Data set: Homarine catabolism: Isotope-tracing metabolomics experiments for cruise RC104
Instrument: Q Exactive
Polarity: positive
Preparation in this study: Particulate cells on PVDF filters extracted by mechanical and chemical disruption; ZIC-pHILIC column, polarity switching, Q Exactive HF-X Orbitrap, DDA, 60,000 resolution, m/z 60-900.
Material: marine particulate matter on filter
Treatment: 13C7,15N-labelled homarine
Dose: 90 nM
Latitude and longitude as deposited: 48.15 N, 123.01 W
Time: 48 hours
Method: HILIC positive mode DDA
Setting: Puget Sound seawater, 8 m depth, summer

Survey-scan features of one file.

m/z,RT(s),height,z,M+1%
258.9544,935,3.2e4,-,-
195.0249,935,2.0e4,-,-
153.0505,935,8.6e3,-,-
343.9706,935,8.6e3,-,-
484.8811,936,1.0e4,-,-
319.1146,936,8.4e3,-,-
336.3256,936,7.7e3,-,-
244.9744,938,8.3e3,-,-
348.9669,939,5.7e4,-,-
304.9771,939,1.6e4,-,-
286.9666,939,9.2e3,-,-
159.0614,939,7.8e3,-,-
128.0707,939,7.8e3,-,-
284.0033,940,5.0e4,-,-
102.0222,940,3.7e4,-,-
143.0301,940,3.6e4,-,-
101.0255,940,3.1e4,-,-
142.0037,940,7.9e3,-,-
140.9970,942,4.1e4,-,-
350.9643,942,1.9e4,-,-
159.0169,942,1.5e4,-,-
95.0495,943,5.7e4,-,-
83.5364,943,1.1e4,-,-
338.9237,943,1.0e4,-,-
160.0124,943,8.6e3,-,-
284.9667,945,1.5e4,-,-
158.9860,945,9.9e3,-,-
158.0147,946,2.3e4,-,-
364.9444,948,1.7e4,-,-
225.9796,948,1.5e4,-,-
406.9157,948,1.4e4,-,-
99.0407,948,9.5e3,-,-
99.9877,948,7.7e3,-,-
308.0907,950,1.4e4,-,-
234.1850,950,9.6e3,-,-
95.0495,952,5.4e4,-,-
470.9007,952,9.7e3,-,-
126.0349,952,8.4e3,-,-
159.0168,953,1.4e4,-,-
297.8971,953,9.5e3,-,-
285.0040,954,1.2e4,-,-
142.1226,959,8.4e3,-,-
357.9712,960,1.7e4,-,-
131.0815,960,1.2e4,-,-
384.4024,960,1.1e4,-,-
159.0165,960,9.6e3,-,-
489.9408,960,7.7e3,-,-
204.9948,962,2.4e4,-,-
299.9808,963,3.8e4,-,-
473.9632,963,1.6e4,-,-
166.0733,963,9.6e3,-,-
115.0948,965,7.8e3,-,-
135.0474,966,3.1e4,-,-
282.9693,967,4.5e4,1,32
240.9563,967,2.4e4,-,-
327.9930,967,1.2e4,-,-
159.0168,967,1.1e4,-,-
450.9471,967,9.4e3,-,-
223.0500,969,9.0e3,-,-
141.0062,972,2.0e4,-,-
341.9937,972,1.3e4,-,-
142.0480,973,1.4e4,-,-
290.2686,973,9.4e3,-,-
448.9141,973,8.1e3,-,-
223.9449,974,2.2e4,-,-
118.1227,974,7.9e3,-,-
298.9469,976,2.5e4,-,-
257.9203,976,1.7e4,-,-
130.9328,976,1.4e4,-,-
125.1074,976,1.2e4,-,-
195.0877,976,7.7e3,-,-
95.0495,977,5.8e4,-,-
226.9765,979,1.4e4,-,-
83.0382,979,8.4e3,-,-
159.0169,980,1.1e4,-,-
95.0495,981,5.4e4,-,-
281.9352,981,1.8e4,-,-
117.1024,981,8.9e3,-,-
220.9194,983,1.0e4,-,-
141.0063,984,2.0e4,-,-
241.9428,984,1.6e4,-,-
154.9477,985,7.9e3,-,-
245.0240,987,2.9e4,-,-
95.0495,990,5.2e4,1,11
240.0218,990,1.9e4,-,-
189.1596,990,1.7e4,-,-
340.9597,990,9.5e3,-,-
126.0349,990,8.2e3,-,-
219.0471,990,7.8e3,-,-
163.0752,991,8.7e3,-,-
123.3941,993,1.0e4,-,-
222.9108,993,7.9e3,-,-
122.6881,994,1.1e4,-,-
96.0448,994,1.1e4,-,-
307.9559,994,8.4e3,-,-
101.0349,995,8.1e3,-,-
159.1127,997,1.5e4,-,-
180.0727,997,1.3e4,-,-
166.0733,997,1.1e4,-,-
343.9705,997,1.0e4,-,-
